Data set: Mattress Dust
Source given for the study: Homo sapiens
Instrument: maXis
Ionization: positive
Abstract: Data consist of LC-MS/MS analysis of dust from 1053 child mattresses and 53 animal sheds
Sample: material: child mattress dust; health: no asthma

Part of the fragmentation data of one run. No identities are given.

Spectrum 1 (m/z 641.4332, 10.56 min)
mz = np.array([133.087, 177.112, 191.125, 199.094, 257.243, 303.180, 347.198, 361.217, 405.237, 417.252, 623.377, 641.432])
ab = np.array([9, 4, 6, 6, 6, 6, 7, 4, 4, 7, 4, 100])

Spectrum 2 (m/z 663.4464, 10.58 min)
mz = np.array([133.085, 191.125, 199.099, 317.192, 347.206, 361.216, 637.374, 661.482, 663.444])
ab = np.array([6, 5, 4, 6, 4, 5, 4, 4, 100])

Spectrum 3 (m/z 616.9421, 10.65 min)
mz = np.array([133.086, 147.104, 169.194, 177.109, 199.090, 205.142, 286.217, 315.286, 347.204])
ab = np.array([67, 93, 80, 85, 84, 65, 100, 67, 80])

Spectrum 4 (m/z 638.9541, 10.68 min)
mz = np.array([103.079, 127.152, 133.086, 147.101, 177.111, 191.127, 303.177, 347.203, 375.235, 391.230, 405.245, 457.309, 471.336, 589.377, 607.361, 625.381, 635.411])
ab = np.array([29, 34, 100, 32, 64, 44, 38, 68, 33, 41, 46, 40, 30, 28, 30, 33, 46])

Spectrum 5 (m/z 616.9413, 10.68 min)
mz = np.array([133.086, 147.103, 169.193, 183.210, 199.094, 303.175, 348.203, 359.203, 375.250, 391.236, 431.264, 609.368, 613.913, 615.406])
ab = np.array([82, 61, 70, 56, 74, 56, 54, 61, 52, 100, 61, 59, 59, 62])

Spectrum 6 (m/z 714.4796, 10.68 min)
mz = np.array([133.084, 177.113, 178.104, 199.095, 271.260, 315.285, 497.375, 714.479])
ab = np.array([7, 4, 4, 4, 4, 5, 4, 100])

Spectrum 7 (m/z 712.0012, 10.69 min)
mz = np.array([103.077, 133.088, 147.103, 213.221, 235.146, 271.252, 303.179, 315.236, 315.281, 347.200, 362.221, 389.214, 519.320, 708.459, 708.779])
ab = np.array([60, 73, 96, 94, 60, 88, 75, 84, 78, 100, 71, 61, 67, 71, 74])

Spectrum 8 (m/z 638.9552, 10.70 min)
mz = np.array([101.059, 133.086, 177.114, 257.136, 271.260, 285.277, 303.174, 317.188, 347.202, 361.218, 375.235, 403.237, 405.241, 418.254, 461.276, 541.403])
ab = np.array([42, 100, 83, 39, 74, 40, 41, 61, 65, 54, 40, 56, 59, 56, 39, 75])

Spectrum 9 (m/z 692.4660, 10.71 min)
mz = np.array([133.084, 161.114, 177.110, 183.214, 191.125, 317.192, 333.185, 361.213, 362.214, 405.246, 413.295, 447.260, 663.425, 689.107, 689.447, 689.505, 689.788, 690.517, 692.467])
ab = np.array([5, 4, 8, 6, 5, 6, 5, 5, 5, 5, 4, 4, 5, 4, 6, 4, 5, 5, 100])

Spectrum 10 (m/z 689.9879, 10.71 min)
mz = np.array([133.085, 147.102, 177.111, 191.127, 213.215, 257.247, 301.272, 303.176, 315.291, 347.196, 389.212, 391.224, 461.262, 595.372, 619.405, 686.467, 688.453])
ab = np.array([100, 29, 47, 39, 38, 41, 37, 32, 31, 33, 37, 37, 31, 29, 30, 55, 35])

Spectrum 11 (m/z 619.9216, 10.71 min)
mz = np.array([111.115, 133.086, 177.112, 303.175, 315.284, 317.191, 347.207, 359.198, 403.225, 489.306, 597.347, 619.922])
ab = np.array([5, 14, 5, 8, 5, 6, 7, 5, 5, 5, 5, 100])

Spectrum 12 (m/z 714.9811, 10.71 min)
mz = np.array([133.086, 177.111, 213.103, 242.183, 271.262, 347.209, 361.216, 391.227, 399.266, 403.223, 714.982])
ab = np.array([9, 6, 7, 6, 6, 7, 6, 7, 6, 5, 100])
